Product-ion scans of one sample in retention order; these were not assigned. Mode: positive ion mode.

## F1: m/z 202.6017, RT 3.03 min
BIG PEAKS [> 40 %] at m/z 201.075.
MID-SIZE PEAKS [10–40 %] at m/z 131.036	145.107	148.037	158.050	162.005	179.066	181.064	182.977	184.970.

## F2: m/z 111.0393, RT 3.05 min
BIG PEAKS [> 40 %] at m/z 79.018	88.025	109.036.
MID-SIZE PEAKS [10–40 %] at m/z 77.996	89.026	91.026	97.030	99.012	100.030.
SMALL PEAKS [≤ 10 %] at m/z 91.953.

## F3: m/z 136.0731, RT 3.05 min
BIG PEAKS [> 40 %] at m/z 136.074.
MID-SIZE PEAKS [10–40 %] at m/z 104.028	117.039	133.018.

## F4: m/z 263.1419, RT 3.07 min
BIG PEAKS [> 40 %] at m/z 200.099	263.141.
MID-SIZE PEAKS [10–40 %] at m/z 158.055	171.014	173.003	191.094	191.227	241.091	247.067	261.128.

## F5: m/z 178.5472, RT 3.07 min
BIG PEAKS [> 40 %] at m/z 167.040.
MID-SIZE PEAKS [10–40 %] at m/z 108.091	119.996	136.074	140.023	146.013	168.039	170.970	176.050	176.941.

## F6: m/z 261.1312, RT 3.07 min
BIG PEAKS [> 40 %] at m/z 261.130.
MID-SIZE PEAKS [10–40 %] at m/z 243.102.
SMALL PEAKS [≤ 10 %] at m/z 131.032	153.001	158.060	182.099	191.092	200.097	220.066	249.131.

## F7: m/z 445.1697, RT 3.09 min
BIG PEAKS [> 40 %] at m/z 222.948	427.161	428.161	445.163.
MID-SIZE PEAKS [10–40 %] at m/z 255.161	263.866	325.052	343.064	361.067	429.166.

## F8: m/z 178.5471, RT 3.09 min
BIG PEAKS [> 40 %] at m/z 115.986	158.032	163.113	167.041.
MID-SIZE PEAKS [10–40 %] at m/z 84.961	102.967	134.011	152.953	170.977	176.049.

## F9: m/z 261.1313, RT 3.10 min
BIG PEAKS [> 40 %] at m/z 261.132.
MID-SIZE PEAKS [10–40 %] at m/z 200.099.
SMALL PEAKS [≤ 10 %] at m/z 116.004	158.054	163.058	189.047	197.034	199.091	232.935	255.088.

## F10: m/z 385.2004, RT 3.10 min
BIG PEAKS [> 40 %] at m/z 214.999	367.193	368.194.
MID-SIZE PEAKS [10–40 %] at m/z 220.089	265.091	283.095	302.955	308.915	355.895	366.214.

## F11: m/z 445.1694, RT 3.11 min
BIG PEAKS [> 40 %] at m/z 427.157	445.169.
MID-SIZE PEAKS [10–40 %] at m/z 222.953	240.962	242.941	258.968	274.964	343.070	428.156	429.155.

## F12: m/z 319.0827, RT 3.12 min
BIG PEAKS [> 40 %] at m/z 301.071.
MID-SIZE PEAKS [10–40 %] at m/z 180.960	198.967	216.977	232.969	283.056	302.077	317.193.
SMALL PEAKS [≤ 10 %] at m/z 157.051	234.952.

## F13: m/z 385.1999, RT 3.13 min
BIG PEAKS [> 40 %] at m/z 283.098	367.187.
MID-SIZE PEAKS [10–40 %] at m/z 162.983	180.983	214.975	230.997	231.093	368.193	383.258	385.205.

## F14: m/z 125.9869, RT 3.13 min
BIG PEAKS [> 40 %] at m/z 106.963	106.992	108.992	117.038.
MID-SIZE PEAKS [10–40 %] at m/z 79.066	91.912.

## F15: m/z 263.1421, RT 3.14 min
BIG PEAKS [> 40 %] at m/z 200.101	263.143.
MID-SIZE PEAKS [10–40 %] at m/z 139.032	149.044	158.053	191.090	241.100	247.071	255.091.
SMALL PEAKS [≤ 10 %] at m/z 96.987.

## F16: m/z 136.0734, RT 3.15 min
BIG PEAKS [> 40 %] at m/z 136.074.
MID-SIZE PEAKS [10–40 %] at m/z 113.035	114.042	117.968	124.051	124.972	126.040.
SMALL PEAKS [≤ 10 %] at m/z 79.018.

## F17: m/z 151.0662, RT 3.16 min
BIG PEAKS [> 40 %] at m/z 107.996	116.967	118.019	140.060	149.064.
MID-SIZE PEAKS [10–40 %] at m/z 77.002	101.034	115.945	117.025	137.059.

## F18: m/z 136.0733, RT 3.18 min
BIG PEAKS [> 40 %] at m/z 136.074.
MID-SIZE PEAKS [10–40 %] at m/z 116.985	118.941	124.052	128.054.
SMALL PEAKS [≤ 10 %] at m/z 115.044.

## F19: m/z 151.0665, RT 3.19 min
BIG PEAKS [> 40 %] at m/z 137.057	140.060	146.059	149.064.
MID-SIZE PEAKS [10–40 %] at m/z 89.062	89.093	94.997	95.011	117.012	142.054.

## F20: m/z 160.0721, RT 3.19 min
BIG PEAKS [> 40 %] at m/z 88.965	113.970	145.135	151.066	156.995.
MID-SIZE PEAKS [10–40 %] at m/z 84.954	84.966	85.063	92.030	144.001.

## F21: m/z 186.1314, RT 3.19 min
BIG PEAKS [> 40 %] at m/z 163.115	181.125	186.134.
MID-SIZE PEAKS [10–40 %] at m/z 143.997	145.106	162.005	164.117.
SMALL PEAKS [≤ 10 %] at m/z 127.091	136.001	144.976.

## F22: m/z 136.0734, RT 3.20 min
BIG PEAKS [> 40 %] at m/z 136.072.
MID-SIZE PEAKS [10–40 %] at m/z 124.046.
SMALL PEAKS [≤ 10 %] at m/z 106.988	119.046	126.042.

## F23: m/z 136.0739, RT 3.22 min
BIG PEAKS [> 40 %] at m/z 136.073.
MID-SIZE PEAKS [10–40 %] at m/z 93.042	110.042	114.042	126.057.
SMALL PEAKS [≤ 10 %] at m/z 96.016	97.991.

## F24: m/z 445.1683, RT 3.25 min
BIG PEAKS [> 40 %] at m/z 427.161	445.164.
MID-SIZE PEAKS [10–40 %] at m/z 222.943	238.943	240.959	242.941	258.968	274.968	428.166	429.158.

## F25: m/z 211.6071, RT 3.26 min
BIG PEAKS [> 40 %] at m/z 200.099.
MID-SIZE PEAKS [10–40 %] at m/z 158.052	191.094.
SMALL PEAKS [≤ 10 %] at m/z 124.002	141.002	149.044	167.064	173.085	201.097	202.099.

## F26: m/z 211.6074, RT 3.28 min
BIG PEAKS [> 40 %] at m/z 200.098.
MID-SIZE PEAKS [10–40 %] at m/z 149.046	191.093.
SMALL PEAKS [≤ 10 %] at m/z 140.045	167.060	195.126	196.126	201.099	209.095	209.114.

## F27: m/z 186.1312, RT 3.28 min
BIG PEAKS [> 40 %] at m/z 163.114	181.126.
MID-SIZE PEAKS [10–40 %] at m/z 102.972	127.095	145.105	162.009	164.118	182.128	186.132.
SMALL PEAKS [≤ 10 %] at m/z 75.027.

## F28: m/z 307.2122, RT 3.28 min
BIG PEAKS [> 40 %] at m/z 171.014	307.212.
MID-SIZE PEAKS [10–40 %] at m/z 121.014	137.008	153.003	172.013	239.114.
SMALL PEAKS [≤ 10 %] at m/z 223.121	223.158	283.088.

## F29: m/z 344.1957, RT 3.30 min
BIG PEAKS [> 40 %] at m/z 191.094	200.097	263.142.
MID-SIZE PEAKS [10–40 %] at m/z 106.999	158.052	182.091	199.093	254.132	264.142	272.146.

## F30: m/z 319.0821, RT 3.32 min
BIG PEAKS [> 40 %] at m/z 301.072.
MID-SIZE PEAKS [10–40 %] at m/z 180.958	182.952	214.964	216.976	232.973	302.073	303.078.
SMALL PEAKS [≤ 10 %] at m/z 136.071	234.973.

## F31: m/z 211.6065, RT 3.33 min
BIG PEAKS [> 40 %] at m/z 200.099.
MID-SIZE PEAKS [10–40 %] at m/z 158.051.
SMALL PEAKS [≤ 10 %] at m/z 125.015	149.049	163.116	182.087	191.094	195.174	201.099	209.101.

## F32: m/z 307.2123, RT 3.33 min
BIG PEAKS [> 40 %] at m/z 307.213.
MID-SIZE PEAKS [10–40 %] at m/z 171.015	223.118	239.113.
SMALL PEAKS [≤ 10 %] at m/z 121.014	137.007	153.004	155.019	240.114	241.104.

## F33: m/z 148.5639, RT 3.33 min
BIG PEAKS [> 40 %] at m/z 84.961	131.056	140.061.
MID-SIZE PEAKS [10–40 %] at m/z 87.046	88.952	113.958	116.965	136.959	137.055	141.005.

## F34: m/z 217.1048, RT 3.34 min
BIG PEAKS [> 40 %] at m/z 217.104.
SMALL PEAKS [≤ 10 %] at m/z 115.985	145.098	158.038	163.113	183.127	191.058	198.020	198.967	209.077.

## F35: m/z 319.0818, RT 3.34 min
BIG PEAKS [> 40 %] at m/z 301.073.
MID-SIZE PEAKS [10–40 %] at m/z 180.957	216.976	232.972	255.092	302.078	303.070.
SMALL PEAKS [≤ 10 %] at m/z 182.957	251.919	309.107.

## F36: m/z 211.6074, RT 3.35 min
BIG PEAKS [> 40 %] at m/z 200.099.
MID-SIZE PEAKS [10–40 %] at m/z 158.053	191.095	201.105.
SMALL PEAKS [≤ 10 %] at m/z 113.065	140.042	149.050	183.089	192.096	199.092.

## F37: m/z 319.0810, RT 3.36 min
BIG PEAKS [> 40 %] at m/z 301.071.
MID-SIZE PEAKS [10–40 %] at m/z 180.959	216.977	232.974	302.072.
SMALL PEAKS [≤ 10 %] at m/z 198.966	232.003	236.871	240.112	265.052.

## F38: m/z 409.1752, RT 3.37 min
BIG PEAKS [> 40 %] at m/z 265.080	283.091.
MID-SIZE PEAKS [10–40 %] at m/z 247.071	255.094	266.086	273.853	375.194.
SMALL PEAKS [≤ 10 %] at m/z 187.910	263.918	367.193.

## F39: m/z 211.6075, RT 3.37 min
BIG PEAKS [> 40 %] at m/z 200.098.
MID-SIZE PEAKS [10–40 %] at m/z 191.094.
SMALL PEAKS [≤ 10 %] at m/z 106.997	114.953	140.041	158.053	167.055	195.142	200.065	201.097.

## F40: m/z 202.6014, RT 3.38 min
BIG PEAKS [> 40 %] at m/z 191.093	201.075.
MID-SIZE PEAKS [10–40 %] at m/z 116.001	149.096	168.043	184.965	185.093	189.086	194.157	200.097.

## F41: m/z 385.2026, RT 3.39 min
BIG PEAKS [> 40 %] at m/z 214.998	283.100	367.192	385.200.
MID-SIZE PEAKS [10–40 %] at m/z 199.002	299.089	301.094	368.192	383.254.
SMALL PEAKS [≤ 10 %] at m/z 230.995.

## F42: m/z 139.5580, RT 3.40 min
BIG PEAKS [> 40 %] at m/z 84.961	102.966	120.979.
MID-SIZE PEAKS [10–40 %] at m/z 85.007	128.050.
SMALL PEAKS [≤ 10 %] at m/z 102.996	114.953	119.041	127.092.

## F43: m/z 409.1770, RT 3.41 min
BIG PEAKS [> 40 %] at m/z 265.081	283.087.
MID-SIZE PEAKS [10–40 %] at m/z 219.074	232.934	247.069	255.090	266.084	267.072	284.086	285.088.

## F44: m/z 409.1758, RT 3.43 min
BIG PEAKS [> 40 %] at m/z 265.078	283.088.
MID-SIZE PEAKS [10–40 %] at m/z 197.017	203.932	247.068	255.094	266.080	285.082	295.261	367.191.

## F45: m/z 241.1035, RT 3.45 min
BIG PEAKS [> 40 %] at m/z 241.102.
MID-SIZE PEAKS [10–40 %] at m/z 157.001	173.001.
SMALL PEAKS [≤ 10 %] at m/z 136.980	154.996	158.058	169.038	205.094	224.911	239.105.

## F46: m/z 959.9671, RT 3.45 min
BIG PEAKS [> 40 %] at m/z 959.978.
MID-SIZE PEAKS [10–40 %] at m/z 424.214	480.225	552.241	714.980	732.759	751.841	756.691	805.300	957.959.

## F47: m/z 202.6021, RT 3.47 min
BIG PEAKS [> 40 %] at m/z 200.102	201.072.
MID-SIZE PEAKS [10–40 %] at m/z 95.017	141.104	158.055	180.015	184.970	185.096	191.093	193.071.

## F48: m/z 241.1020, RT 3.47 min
BIG PEAKS [> 40 %] at m/z 241.103.
MID-SIZE PEAKS [10–40 %] at m/z 156.998	172.992.
SMALL PEAKS [≤ 10 %] at m/z 127.041	129.054	133.007	159.001	159.077	162.077	174.995.

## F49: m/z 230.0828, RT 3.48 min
BIG PEAKS [> 40 %] at m/z 200.099.
MID-SIZE PEAKS [10–40 %] at m/z 135.025	158.030	167.020	191.093	198.020	211.130	212.136	212.154	221.081.

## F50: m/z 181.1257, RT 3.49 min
BIG PEAKS [> 40 %] at m/z 163.116.
MID-SIZE PEAKS [10–40 %] at m/z 164.118	181.124.
SMALL PEAKS [≤ 10 %] at m/z 99.062	127.094	132.007	145.102	158.145	159.969	177.981.

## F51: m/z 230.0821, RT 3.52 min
BIG PEAKS [> 40 %] at m/z 200.098.
MID-SIZE PEAKS [10–40 %] at m/z 113.071	128.052	140.042	143.997	153.126	165.040	167.035	209.104	212.045.

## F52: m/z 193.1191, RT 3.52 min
BIG PEAKS [> 40 %] at m/z 176.981	193.116.
MID-SIZE PEAKS [10–40 %] at m/z 127.003	143.074	166.078	166.948	174.961	174.985	175.032	185.080.

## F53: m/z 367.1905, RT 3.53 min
BIG PEAKS [> 40 %] at m/z 263.141	283.095	367.190.
MID-SIZE PEAKS [10–40 %] at m/z 171.014	199.000	215.003	243.113	297.051	365.040	365.316.

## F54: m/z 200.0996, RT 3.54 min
BIG PEAKS [> 40 %] at m/z 200.100.
MID-SIZE PEAKS [10–40 %] at m/z 191.092.
SMALL PEAKS [≤ 10 %] at m/z 87.032	116.965	158.052	163.112	173.078	176.059	177.022	188.101.

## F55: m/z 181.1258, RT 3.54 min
BIG PEAKS [> 40 %] at m/z 163.114	181.126.
MID-SIZE PEAKS [10–40 %] at m/z 145.105	159.974	164.120.
SMALL PEAKS [≤ 10 %] at m/z 135.087	159.028	164.800	170.995	177.973.

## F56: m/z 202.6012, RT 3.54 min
BIG PEAKS [> 40 %] at m/z 201.072.
MID-SIZE PEAKS [10–40 %] at m/z 91.059	158.053	184.968	191.102	192.090	193.036	194.913	200.105	201.101.

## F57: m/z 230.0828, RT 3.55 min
BIG PEAKS [> 40 %] at m/z 85.030	95.015	95.086	97.980	158.997	189.060	191.093	195.141	200.099.
MID-SIZE PEAKS [10–40 %] at m/z 196.772.

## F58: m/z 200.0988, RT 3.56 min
BIG PEAKS [> 40 %] at m/z 200.097.
MID-SIZE PEAKS [10–40 %] at m/z 97.997	149.046	158.048	169.092	182.085	191.093.
SMALL PEAKS [≤ 10 %] at m/z 98.992	117.071	136.019.

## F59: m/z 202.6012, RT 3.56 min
BIG PEAKS [> 40 %] at m/z 184.970	200.098	201.077	201.099.
MID-SIZE PEAKS [10–40 %] at m/z 130.028	163.118	185.098	191.092	192.109	197.019.

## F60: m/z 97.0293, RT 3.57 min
BIG PEAKS [> 40 %] at m/z 79.023.

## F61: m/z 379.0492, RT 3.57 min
BIG PEAKS [> 40 %] at m/z 240.922	258.933	276.942	361.040	379.046.
MID-SIZE PEAKS [10–40 %] at m/z 260.916	278.938	279.783	311.949	330.108.

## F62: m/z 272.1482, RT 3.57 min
BIG PEAKS [> 40 %] at m/z 163.117	181.126	234.957	263.141.
MID-SIZE PEAKS [10–40 %] at m/z 107.082	200.102	223.086	237.078	241.122	254.019.

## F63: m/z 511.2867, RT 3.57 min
BIG PEAKS [> 40 %] at m/z 511.290.
MID-SIZE PEAKS [10–40 %] at m/z 241.001	256.993	272.984	325.088	403.357	407.341	427.190	498.484	507.494.

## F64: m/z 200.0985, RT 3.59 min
BIG PEAKS [> 40 %] at m/z 200.100.
MID-SIZE PEAKS [10–40 %] at m/z 124.002	125.010	158.054	191.096.
SMALL PEAKS [≤ 10 %] at m/z 88.991	140.044	155.019	178.093	186.995.

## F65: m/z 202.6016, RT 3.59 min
BIG PEAKS [> 40 %] at m/z 200.097	201.072.
MID-SIZE PEAKS [10–40 %] at m/z 121.103	124.084	130.029	133.014	177.044	184.975	185.095	191.096.

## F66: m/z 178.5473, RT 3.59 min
BIG PEAKS [> 40 %] at m/z 135.041	167.040.
MID-SIZE PEAKS [10–40 %] at m/z 124.994	133.998	143.999	159.031	160.054	163.107	176.044	176.977.

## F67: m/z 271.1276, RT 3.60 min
BIG PEAKS [> 40 %] at m/z 158.033	161.070	164.118	173.086	200.098	241.045	241.980	252.085	252.959	269.130.

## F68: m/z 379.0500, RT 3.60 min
BIG PEAKS [> 40 %] at m/z 361.037	379.047.
MID-SIZE PEAKS [10–40 %] at m/z 225.070	240.920	258.933	259.935	276.943	294.951	343.023	362.038.

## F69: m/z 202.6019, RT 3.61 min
BIG PEAKS [> 40 %] at m/z 184.970	200.099	201.073.
MID-SIZE PEAKS [10–40 %] at m/z 97.998	159.057	163.114	170.996	180.092	191.101	191.223.

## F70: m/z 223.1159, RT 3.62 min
BIG PEAKS [> 40 %] at m/z 200.099.
MID-SIZE PEAKS [10–40 %] at m/z 106.999	149.048	158.051	171.013	191.093.
SMALL PEAKS [≤ 10 %] at m/z 105.992	119.031	167.058	202.092.

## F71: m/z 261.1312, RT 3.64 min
BIG PEAKS [> 40 %] at m/z 200.100	261.130.
MID-SIZE PEAKS [10–40 %] at m/z 140.037	191.094	243.097.
SMALL PEAKS [≤ 10 %] at m/z 116.007	134.976	158.053	237.084	243.143.

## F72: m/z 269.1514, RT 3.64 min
BIG PEAKS [> 40 %] at m/z 166.995	197.023	206.026	250.114	251.088.
MID-SIZE PEAKS [10–40 %] at m/z 171.975	182.084	200.096	207.052	250.941.

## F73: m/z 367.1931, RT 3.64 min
BIG PEAKS [> 40 %] at m/z 180.974	193.949	199.002	203.053	263.150	272.916	274.992	283.094	284.103	307.201.

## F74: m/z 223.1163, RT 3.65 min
BIG PEAKS [> 40 %] at m/z 191.096	200.099.
MID-SIZE PEAKS [10–40 %] at m/z 140.043	158.052	167.059	201.098.
SMALL PEAKS [≤ 10 %] at m/z 107.999	116.005	148.038	182.092.

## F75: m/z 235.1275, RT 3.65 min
BIG PEAKS [> 40 %] at m/z 100.989	134.048	145.019	149.050	163.073	173.052	191.023	207.057	219.056	224.880.

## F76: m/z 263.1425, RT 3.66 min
BIG PEAKS [> 40 %] at m/z 200.099.
MID-SIZE PEAKS [10–40 %] at m/z 191.093	263.143.
SMALL PEAKS [≤ 10 %] at m/z 107.000	149.048	158.051	182.090	201.097	209.107	255.094.

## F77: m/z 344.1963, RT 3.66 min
BIG PEAKS [> 40 %] at m/z 200.099	263.142.
MID-SIZE PEAKS [10–40 %] at m/z 149.045	158.055	191.093	201.099	264.146.
SMALL PEAKS [≤ 10 %] at m/z 150.045	173.081	209.102.

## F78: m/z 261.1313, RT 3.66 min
BIG PEAKS [> 40 %] at m/z 200.100	261.131.
MID-SIZE PEAKS [10–40 %] at m/z 140.040	158.053	191.096.
SMALL PEAKS [≤ 10 %] at m/z 97.994	149.047	209.104	237.082	243.101.

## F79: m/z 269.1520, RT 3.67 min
BIG PEAKS [> 40 %] at m/z 147.965	182.122	200.104	231.092	233.079	251.089	251.201	252.959.
MID-SIZE PEAKS [10–40 %] at m/z 163.113	250.947.

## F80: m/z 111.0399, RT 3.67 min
BIG PEAKS [> 40 %] at m/z 85.071	90.949	96.009	97.027	99.016.

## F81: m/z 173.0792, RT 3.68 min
BIG PEAKS [> 40 %] at m/z 173.079.
SMALL PEAKS [≤ 10 %] at m/z 100.074	114.966	130.048	138.968	153.957	154.127	154.948	155.138.

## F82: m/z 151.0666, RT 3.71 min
BIG PEAKS [> 40 %] at m/z 96.033	116.970	149.067.
MID-SIZE PEAKS [10–40 %] at m/z 92.031	93.026	110.040	118.029	135.102	140.164	142.065.

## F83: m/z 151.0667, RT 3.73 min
BIG PEAKS [> 40 %] at m/z 79.011	89.061	109.017	110.044	116.032	128.050	134.978	137.058	140.075	149.067.

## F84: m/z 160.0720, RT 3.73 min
BIG PEAKS [> 40 %] at m/z 110.037	151.062	160.072.
MID-SIZE PEAKS [10–40 %] at m/z 116.967	131.979	134.070	134.842	137.056	140.062	143.998.

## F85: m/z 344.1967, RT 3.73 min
BIG PEAKS [> 40 %] at m/z 200.099	263.142.
MID-SIZE PEAKS [10–40 %] at m/z 191.093	264.146.
SMALL PEAKS [≤ 10 %] at m/z 116.006	149.048	158.054	167.057	201.098	209.104.

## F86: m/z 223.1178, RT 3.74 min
BIG PEAKS [> 40 %] at m/z 200.099.
MID-SIZE PEAKS [10–40 %] at m/z 97.997	116.004	182.085	191.092.
SMALL PEAKS [≤ 10 %] at m/z 87.980	158.052	160.044	173.079	209.107.

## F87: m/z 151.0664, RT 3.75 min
BIG PEAKS [> 40 %] at m/z 89.059	101.035	128.052	137.055	140.058	149.064.
MID-SIZE PEAKS [10–40 %] at m/z 110.045	119.045	131.063	134.986.

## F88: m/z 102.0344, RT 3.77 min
BIG PEAKS [> 40 %] at m/z 84.961.
MID-SIZE PEAKS [10–40 %] at m/z 97.028	98.029.

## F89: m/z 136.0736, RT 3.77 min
BIG PEAKS [> 40 %] at m/z 136.072.
MID-SIZE PEAKS [10–40 %] at m/z 108.046	126.045.
SMALL PEAKS [≤ 10 %] at m/z 93.070	106.992.

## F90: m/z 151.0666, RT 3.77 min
BIG PEAKS [> 40 %] at m/z 140.060	149.065.
MID-SIZE PEAKS [10–40 %] at m/z 100.019	101.034	103.010	116.966	129.049	131.055	132.005	137.059.

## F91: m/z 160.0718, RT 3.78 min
BIG PEAKS [> 40 %] at m/z 101.034	110.041	143.996	149.064.
MID-SIZE PEAKS [10–40 %] at m/z 125.987	128.049	131.052	140.061	141.169	141.955.

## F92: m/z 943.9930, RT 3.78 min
BIG PEAKS [> 40 %] at m/z 943.988.
SMALL PEAKS [≤ 10 %] at m/z 201.126	433.815	461.795	530.780	562.719	677.378	775.889	804.148	913.294.

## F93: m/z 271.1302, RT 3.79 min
BIG PEAKS [> 40 %] at m/z 157.083	163.116	200.111	206.028	224.931	231.083.
MID-SIZE PEAKS [10–40 %] at m/z 116.004	181.131	191.092	233.136.

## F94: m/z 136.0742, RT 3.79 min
BIG PEAKS [> 40 %] at m/z 136.074.
MID-SIZE PEAKS [10–40 %] at m/z 117.038	119.024	128.047	133.055.
SMALL PEAKS [≤ 10 %] at m/z 112.029.

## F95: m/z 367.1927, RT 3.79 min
BIG PEAKS [> 40 %] at m/z 214.997	230.992	235.015	285.096	365.042	367.194.
MID-SIZE PEAKS [10–40 %] at m/z 196.969	233.015	283.094	284.104.

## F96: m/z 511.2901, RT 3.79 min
BIG PEAKS [> 40 %] at m/z 511.287.
MID-SIZE PEAKS [10–40 %] at m/z 222.986	240.998	256.991	272.985	325.088	427.188.
SMALL PEAKS [≤ 10 %] at m/z 241.996	304.870	395.360.

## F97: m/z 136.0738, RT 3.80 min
BIG PEAKS [> 40 %] at m/z 136.072.
MID-SIZE PEAKS [10–40 %] at m/z 126.046	128.051.

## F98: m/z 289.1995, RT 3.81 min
BIG PEAKS [> 40 %] at m/z 169.068	181.127	197.026	215.108	223.121	249.093	265.081	274.186	283.085	287.150.

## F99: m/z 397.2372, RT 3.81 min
BIG PEAKS [> 40 %] at m/z 395.226	397.237.
MID-SIZE PEAKS [10–40 %] at m/z 232.933	242.935	283.091	349.028	361.037	379.047	379.140	395.182.

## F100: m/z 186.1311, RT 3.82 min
BIG PEAKS [> 40 %] at m/z 163.115	181.126.
MID-SIZE PEAKS [10–40 %] at m/z 127.093	145.104	164.117	186.131.
SMALL PEAKS [≤ 10 %] at m/z 93.037	163.147	182.126	183.139.

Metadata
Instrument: maXis
Study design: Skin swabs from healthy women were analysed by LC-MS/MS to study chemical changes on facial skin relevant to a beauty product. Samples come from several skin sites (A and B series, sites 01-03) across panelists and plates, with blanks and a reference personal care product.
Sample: method: C18 reverse phase, ESI positive, maXis; run type: blank
Project: Shiseido skin samples
